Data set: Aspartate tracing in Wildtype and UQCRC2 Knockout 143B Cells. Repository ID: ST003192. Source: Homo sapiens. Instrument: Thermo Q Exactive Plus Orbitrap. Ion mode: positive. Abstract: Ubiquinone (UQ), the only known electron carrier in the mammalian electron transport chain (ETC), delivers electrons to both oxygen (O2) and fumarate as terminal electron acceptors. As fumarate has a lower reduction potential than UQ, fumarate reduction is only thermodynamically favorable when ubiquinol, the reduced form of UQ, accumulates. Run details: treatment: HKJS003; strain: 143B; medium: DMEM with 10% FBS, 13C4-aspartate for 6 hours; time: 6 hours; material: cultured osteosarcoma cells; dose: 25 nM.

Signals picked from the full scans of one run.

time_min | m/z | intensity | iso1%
5.84 | 611.183 | 4.0e4 | -
5.84 | 262.128 | 3.9e4 | -
5.84 | 214.158 | 3.7e4 | -
5.84 | 217.118 | 3.1e4 | -
5.84 | 447.159 | 2.9e4 | -
5.87 | 227.079 | 1.6e5 | -
5.87 | 249.061 | 1.4e5 | -
5.87 | 112.087 | 1.2e5 | -
5.87 | 194.022 | 8.3e4 | -
5.87 | 134.031 | 6.1e4 | -
5.87 | 117.057 | 4.7e4 | -
5.87 | 137.071 | 4.5e4 | -
5.87 | 85.011 | 4.5e4 | -
5.87 | 432.279 | 4.0e4 | -
5.87 | 189.067 | 3.7e4 | -
5.89 | 132.081 | 2.4e5 | -
5.89 | 170.060 | 1.7e5 | -
5.89 | 243.053 | 1.1e5 | -
5.89 | 164.092 | 9.7e4 | -
5.89 | 130.065 | 7.6e4 | -
5.89 | 371.192 | 4.6e4 | -
5.89 | 90.018 | 4.4e4 | -
5.89 | 367.197 | 4.0e4 | -
5.89 | 308.279 | 3.7e4 | -
5.92 | 186.185 | 8.4e4 | -
5.92 | 143.073 | 5.4e4 | -
5.92 | 332.185 | 4.0e4 | -
5.92 | 125.096 | 3.6e4 | -
5.92 | 212.164 | 3.3e4 | -
5.92 | 227.043 | 3.0e4 | -
5.94 | 171.076 | 7.1e4 | -
5.94 | 142.065 | 5.4e4 | -
5.94 | 388.253 | 5.4e4 | -
5.94 | 175.111 | 3.9e4 | -
5.94 | 204.138 | 3.9e4 | -
5.94 | 132.065 | 3.9e4 | -
5.94 | 265.035 | 3.6e4 | -
5.94 | 330.072 | 2.9e4 | -
5.96 | 172.060 | 2.2e5 | -
5.96 | 166.107 | 6.1e4 | -
5.96 | 188.079 | 5.8e4 | -
5.96 | 213.054 | 5.4e4 | -
5.96 | 120.089 | 4.8e4 | -
5.96 | 257.149 | 3.9e4 | -
5.96 | 206.094 | 3.5e4 | -
5.99 | 243.185 | 2.4e5 | -
5.99 | 211.069 | 1.8e5 | -
5.99 | 147.076 | 8.5e4 | -
5.99 | 246.108 | 8.1e4 | -
5.99 | 74.099 | 5.9e4 | -
5.99 | 160.075 | 4.2e4 | -
6.01 | 114.055 | 4.9e4 | -
6.01 | 143.081 | 4.1e4 | -
6.01 | 174.149 | 3.5e4 | -
6.01 | 206.154 | 3.1e4 | -
6.04 | 138.055 | 1.4e5 | -
6.04 | 178.086 | 1.1e5 | -
6.04 | 123.117 | 2.9e4 | -
6.04 | 284.961 | 2.7e4 | -
6.06 | 129.066 | 8.2e4 | -
6.06 | 151.086 | 3.9e4 | -
6.06 | 165.091 | 3.7e4 | -
6.06 | 164.128 | 3.5e4 | -
6.06 | 210.112 | 3.2e4 | -
6.06 | 177.091 | 3.0e4 | -
6.06 | 185.117 | 2.8e4 | -
6.09 | 176.037 | 8.1e4 | -
6.09 | 205.082 | 4.7e4 | -
6.11 | 280.090 | 6.7e4 | -
6.11 | 168.123 | 4.4e4 | -
6.11 | 175.108 | 3.8e4 | -
6.11 | 241.081 | 3.8e4 | -
6.11 | 216.123 | 3.7e4 | -
6.11 | 267.143 | 3.2e4 | -
6.11 | 127.075 | 3.2e4 | -
6.11 | 222.112 | 3.1e4 | -
6.11 | 162.112 | 2.5e4 | -
6.13 | 258.108 | 2.0e5 | -
6.13 | 192.024 | 9.5e4 | -
6.13 | 170.117 | 9.5e4 | -
6.13 | 227.063 | 4.9e4 | -
6.13 | 109.065 | 3.8e4 | -
6.13 | 274.216 | 3.1e4 | -
6.16 | 282.119 | 8.4e4 | -
6.16 | 118.123 | 3.5e4 | -
6.16 | 458.383 | 2.9e4 | -
6.16 | 173.155 | 2.6e4 | -
6.18 | 112.051 | 1.3e5 | -
6.18 | 205.118 | 5.9e4 | -
6.18 | 116.962 | 5.6e4 | -
6.18 | 403.111 | 5.4e4 | -
6.18 | 141.983 | 4.7e4 | -
6.18 | 148.060 | 4.6e4 | -
6.18 | 122.071 | 4.0e4 | -
6.18 | 225.138 | 2.9e4 | -
6.18 | 142.948 | 2.2e4 | -
6.21 | 150.091 | 5.7e4 | -
6.21 | 228.098 | 3.8e4 | -
6.21 | 119.016 | 3.5e4 | -
6.21 | 212.063 | 3.5e4 | -
6.21 | 135.117 | 3.1e4 | -
6.21 | 270.242 | 2.7e4 | -
6.21 | 255.195 | 2.3e4 | -
6.21 | 96.064 | 2.3e4 | -
6.23 | 157.079 | 2.1e5 | -
6.23 | 128.953 | 9.5e4 | -
6.23 | 121.040 | 5.3e4 | -
6.23 | 168.077 | 3.9e4 | -
6.23 | 122.006 | 2.8e4 | -
6.26 | 275.090 | 6.8e4 | -
6.26 | 144.927 | 4.5e4 | -
6.26 | 127.112 | 3.1e4 | -
6.26 | 98.060 | 2.8e4 | -
6.26 | 199.170 | 2.7e4 | -
6.28 | 232.201 | 5.1e4 | -
6.28 | 204.134 | 4.3e4 | -
6.28 | 393.297 | 3.8e4 | -
6.28 | 134.060 | 3.7e4 | -
6.30 | 212.033 | 7.3e4 | -
6.30 | 284.294 | 4.2e4 | -
6.30 | 282.279 | 4.1e4 | -
6.30 | 73.029 | 4.1e4 | -
6.30 | 99.056 | 4.0e4 | -
6.30 | 197.117 | 3.8e4 | -
6.30 | 198.149 | 3.8e4 | -
6.30 | 201.112 | 3.7e4 | -
6.30 | 90.055 | 3.2e4 | -
6.30 | 192.174 | 3.1e4 | -
6.30 | 391.284 | 2.7e4 | -
6.33 | 166.975 | 4.3e4 | -
6.33 | 286.958 | 3.6e4 | -
6.33 | 283.190 | 3.6e4 | -
6.33 | 88.080 | 3.6e4 | -
6.33 | 274.056 | 3.3e4 | -
6.33 | 276.118 | 3.2e4 | -
6.33 | 173.165 | 3.2e4 | -
6.33 | 139.086 | 3.2e4 | -
6.35 | 295.128 | 4.6e4 | -
6.35 | 177.091 | 3.6e4 | -
6.35 | 199.096 | 3.3e4 | -
6.35 | 522.596 | 3.3e4 | -
6.38 | 148.097 | 2.0e5 | -
6.38 | 221.074 | 9.0e4 | -
6.38 | 157.061 | 5.7e4 | -
6.38 | 145.985 | 4.9e4 | -
6.38 | 188.107 | 4.5e4 | -
6.38 | 227.127 | 3.9e4 | -
6.38 | 74.024 | 3.5e4 | -
6.38 | 214.180 | 3.2e4 | -
6.40 | 261.144 | 1.0e5 | -
6.40 | 182.048 | 1.0e5 | -
6.40 | 124.112 | 4.8e4 | -
6.40 | 335.278 | 4.1e4 | -
6.40 | 223.096 | 3.6e4 | -
6.43 | 198.185 | 5.3e4 | -
6.43 | 429.278 | 4.3e4 | -
6.43 | 93.070 | 3.1e4 | -
6.45 | 160.108 | 9.9e4 | -
6.45 | 310.175 | 3.6e4 | -
6.45 | 111.081 | 2.9e4 | -
6.45 | 216.030 | 2.6e4 | -
6.47 | 84.081 | 1.7e5 | -
6.47 | 194.154 | 6.3e4 | -
6.47 | 114.104 | 6.1e4 | -
6.47 | 146.027 | 5.3e4 | -
6.47 | 88.074 | 4.8e4 | -
6.47 | 257.197 | 4.5e4 | -
6.47 | 82.066 | 4.3e4 | -
6.47 | 223.169 | 4.2e4 | -
6.47 | 181.059 | 4.0e4 | -
6.47 | 220.925 | 3.4e4 | -
6.47 | 186.221 | 3.3e4 | -
6.47 | 145.097 | 3.0e4 | -
6.50 | 204.086 | 1.1e5 | -
6.50 | 373.137 | 7.3e4 | -
6.50 | 126.055 | 6.0e4 | -
6.50 | 115.087 | 5.1e4 | -
6.50 | 312.362 | 4.4e4 | -
6.50 | 255.195 | 3.3e4 | -
6.50 | 165.091 | 3.3e4 | -
6.50 | 126.066 | 3.2e4 | -
6.52 | 244.079 | 2.0e5 | -
6.52 | 222.108 | 1.8e5 | -
6.52 | 118.091 | 9.9e4 | -
6.52 | 244.094 | 6.5e4 | -
6.52 | 73.078 | 6.4e4 | -
6.52 | 198.128 | 6.1e4 | -
6.52 | 137.096 | 5.5e4 | -
6.52 | 489.397 | 5.4e4 | -
6.52 | 105.074 | 4.3e4 | -
6.55 | 194.048 | 1.9e5 | -
6.55 | 298.161 | 1.3e5 | -
6.55 | 72.083 | 8.4e4 | -
6.55 | 212.081 | 8.3e4 | -
6.55 | 293.080 | 7.7e4 | -
6.55 | 201.123 | 4.3e4 | -
6.55 | 242.175 | 4.3e4 | -
6.55 | 152.100 | 3.8e4 | -
6.55 | 301.111 | 3.7e4 | -
6.55 | 125.096 | 3.6e4 | -
6.55 | 198.112 | 3.1e4 | -
6.55 | 142.948 | 3.1e4 | -
6.57 | 313.066 | 1.5e5 | -
6.57 | 351.143 | 9.6e4 | -
6.57 | 164.107 | 7.6e4 | -
6.57 | 356.217 | 7.1e4 | -
6.57 | 256.059 | 7.0e4 | -
6.57 | 186.076 | 6.0e4 | -
6.57 | 257.134 | 6.0e4 | -
6.57 | 320.143 | 5.3e4 | -
6.57 | 158.027 | 5.0e4 | -
6.57 | 173.156 | 4.0e4 | -
6.57 | 139.086 | 3.8e4 | -
6.57 | 226.107 | 3.5e4 | -
6.57 | 418.177 | 3.4e4 | -
6.57 | 149.020 | 3.0e4 | -
6.59 | 291.084 | 1.9e5 | -
6.59 | 488.394 | 1.6e5 | -
6.59 | 279.116 | 6.0e4 | -
6.59 | 500.296 | 5.5e4 | -
6.59 | 145.985 | 5.3e4 | -
6.59 | 222.116 | 4.4e4 | -
6.59 | 684.201 | 4.1e4 | -
6.59 | 432.279 | 4.0e4 | -
6.59 | 131.089 | 3.3e4 | -
6.59 | 149.026 | 3.0e4 | -
6.59 | 98.060 | 3.0e4 | -
6.59 | 179.106 | 2.9e4 | -
6.62 | 374.213 | 1.7e5 | 24
6.62 | 396.195 | 7.7e4 | -
6.62 | 315.062 | 7.4e4 | -
6.62 | 389.345 | 6.8e4 | -
6.62 | 127.050 | 6.4e4 | -
6.62 | 257.074 | 6.3e4 | -
6.62 | 490.203 | 4.7e4 | -
6.62 | 299.162 | 3.5e4 | -
6.62 | 227.154 | 3.4e4 | -
6.64 | 162.050 | 2.5e5 | -
6.64 | 536.164 | 6.1e4 | -
6.64 | 257.124 | 4.0e4 | -
6.64 | 524.154 | 4.0e4 | -
6.64 | 369.428 | 3.4e4 | -
6.64 | 93.070 | 3.3e4 | -
6.64 | 192.102 | 3.0e4 | -
6.64 | 188.147 | 2.9e4 | -
6.67 | 217.118 | 1.3e5 | -
6.67 | 166.072 | 4.3e4 | -
6.67 | 260.052 | 4.1e4 | -
6.67 | 185.128 | 4.0e4 | -
6.67 | 164.136 | 3.3e4 | -
6.67 | 132.081 | 3.0e4 | -
6.67 | 179.059 | 2.8e4 | -
6.69 | 168.069 | 9.3e4 | -
6.69 | 88.079 | 5.3e4 | -
6.69 | 420.331 | 5.2e4 | -
6.69 | 274.216 | 4.3e4 | -
6.69 | 209.068 | 3.8e4 | -
6.69 | 99.056 | 3.1e4 | -
6.72 | 182.117 | 5.7e4 | -
6.72 | 136.084 | 3.6e4 | -
6.72 | 306.080 | 2.9e4 | -
6.74 | 116.066 | 1.1e5 | -
6.74 | 212.033 | 4.3e4 | -
6.74 | 235.205 | 4.2e4 | -
6.74 | 212.112 | 3.7e4 | -
6.76 | 156.102 | 2.1e5 | -
6.76 | 124.041 | 7.4e4 | -
6.76 | 173.165 | 4.1e4 | -
6.76 | 249.184 | 3.8e4 | -
6.76 | 176.093 | 3.0e4 | -
6.79 | 208.133 | 6.4e4 | -
6.79 | 107.086 | 4.7e4 | -
6.79 | 144.927 | 4.0e4 | -
6.79 | 139.086 | 3.2e4 | -
6.79 | 147.055 | 2.9e4 | -
6.81 | 241.154 | 2.1e5 | -
6.81 | 150.058 | 1.6e5 | -
6.81 | 202.107 | 1.5e5 | -
6.81 | 160.034 | 6.5e4 | -
6.81 | 248.196 | 5.9e4 | -
6.81 | 150.128 | 5.4e4 | -
6.81 | 220.093 | 4.8e4 | -
6.81 | 161.110 | 4.8e4 | -
6.81 | 209.153 | 4.7e4 | -
6.81 | 216.123 | 3.1e4 | -
6.81 | 124.052 | 2.9e4 | -
6.81 | 127.075 | 2.8e4 | -
6.84 | 189.123 | 2.3e5 | -
6.84 | 121.087 | 6.7e4 | -
6.84 | 152.056 | 6.6e4 | -
6.84 | 227.127 | 4.4e4 | -
6.84 | 98.060 | 4.4e4 | -
6.84 | 126.128 | 4.2e4 | -
6.84 | 121.101 | 4.1e4 | -
6.86 | 231.133 | 3.8e4 | -
6.86 | 151.086 | 3.8e4 | -
6.86 | 210.112 | 3.2e4 | -
6.89 | 157.079 | 2.4e5 | -
6.89 | 185.110 | 1.7e5 | -
6.89 | 133.076 | 1.7e5 | -
6.89 | 327.158 | 1.5e5 | -
6.89 | 229.170 | 1.5e5 | -
6.89 | 213.138 | 8.1e4 | -
6.89 | 222.148 | 4.9e4 | -
6.89 | 223.169 | 4.3e4 | -
6.89 | 158.165 | 4.1e4 | -
6.89 | 684.201 | 4.0e4 | -
6.89 | 157.170 | 3.9e4 | -
6.89 | 264.195 | 3.9e4 | -
6.89 | 164.070 | 3.7e4 | -
6.89 | 153.138 | 3.3e4 | -
6.89 | 393.297 | 3.0e4 | -
6.89 | 284.961 | 2.7e4 | -
6.91 | 126.103 | 5.3e4 | -
6.91 | 187.144 | 5.2e4 | -
6.91 | 116.083 | 5.0e4 | -
6.91 | 343.233 | 4.4e4 | -
6.91 | 105.954 | 3.9e4 | -
6.91 | 116.057 | 3.8e4 | -
6.91 | 611.184 | 3.8e4 | -
6.91 | 89.025 | 3.1e4 | -
6.91 | 206.154 | 3.0e4 | -
6.93 | 72.072 | 9.7e4 | -
6.93 | 150.112 | 5.1e4 | -
6.93 | 186.149 | 4.4e4 | -
6.93 | 267.143 | 3.9e4 | -
6.93 | 760.582 | 3.7e4 | -
6.93 | 270.242 | 3.6e4 | -
6.93 | 207.138 | 3.5e4 | -
6.96 | 118.123 | 1.1e5 | -
6.96 | 127.087 | 6.9e4 | -
6.96 | 240.152 | 5.5e4 | -
6.96 | 209.068 | 4.4e4 | -
6.96 | 204.138 | 4.2e4 | -
6.96 | 201.112 | 3.4e4 | -
6.96 | 147.080 | 3.2e4 | -
6.96 | 149.020 | 3.0e4 | -
6.96 | 212.062 | 3.0e4 | -
6.98 | 182.072 | 8.8e4 | -
6.98 | 288.202 | 7.5e4 | -
6.98 | 199.163 | 6.6e4 | -
6.98 | 124.041 | 6.3e4 | -
6.98 | 143.081 | 5.3e4 | -
6.98 | 182.092 | 4.5e4 | -
6.98 | 152.100 | 4.3e4 | -
6.98 | 268.138 | 4.1e4 | -
6.98 | 99.056 | 4.1e4 | -
6.98 | 134.117 | 3.9e4 | -
6.98 | 215.128 | 3.1e4 | -
6.98 | 261.120 | 3.0e4 | -
7.01 | 124.087 | 2.1e5 | -
7.01 | 204.063 | 9.0e4 | -
7.01 | 109.065 | 8.7e4 | -
7.01 | 407.105 | 7.3e4 | -
7.01 | 109.076 | 6.4e4 | -
7.01 | 260.058 | 5.9e4 | -
7.01 | 229.154 | 5.8e4 | -
7.01 | 139.112 | 5.2e4 | -
7.01 | 121.028 | 4.1e4 | -
7.01 | 174.112 | 3.9e4 | -
7.01 | 447.159 | 3.7e4 | -
7.01 | 153.102 | 3.6e4 | -
7.01 | 122.096 | 3.2e4 | -
7.03 | 137.060 | 1.5e5 | -
7.03 | 566.197 | 1.3e5 | -
7.03 | 115.123 | 1.2e5 | -
7.03 | 103.054 | 1.1e5 | -
7.03 | 437.132 | 9.5e4 | -
7.03 | 187.096 | 6.8e4 | -
7.03 | 415.137 | 5.2e4 | -
7.03 | 426.150 | 4.4e4 | -
7.03 | 588.179 | 4.0e4 | -
7.03 | 195.138 | 3.9e4 | -
7.03 | 421.069 | 3.7e4 | -
7.03 | 178.086 | 3.4e4 | -
7.03 | 304.175 | 3.3e4 | -
7.03 | 177.091 | 2.9e4 | -
7.03 | 213.148 | 2.6e4 | -
7.05 | 245.077 | 1.2e5 | -
7.05 | 286.103 | 1.0e5 | -
7.05 | 441.056 | 8.6e4 | -
7.05 | 419.074 | 8.6e4 | -
7.05 | 163.053 | 7.4e4 | -
7.05 | 596.211 | 5.9e4 | -
7.05 | 90.018 | 4.2e4 | -
7.05 | 330.072 | 4.1e4 | -
7.05 | 137.025 | 2.9e4 | -
7.05 | 218.011 | 2.8e4 | -
7.08 | 242.018 | 8.5e4 | -
7.08 | 179.091 | 5.5e4 | -
7.08 | 279.027 | 4.6e4 | -
7.08 | 199.096 | 4.1e4 | -
7.08 | 243.133 | 3.9e4 | -
7.08 | 166.097 | 3.6e4 | -
7.08 | 142.948 | 3.6e4 | -
7.08 | 148.075 | 3.2e4 | -
7.10 | 216.170 | 1.5e5 | -
7.10 | 146.081 | 1.2e5 | -
7.10 | 200.143 | 4.7e4 | -
7.10 | 173.156 | 4.5e4 | -
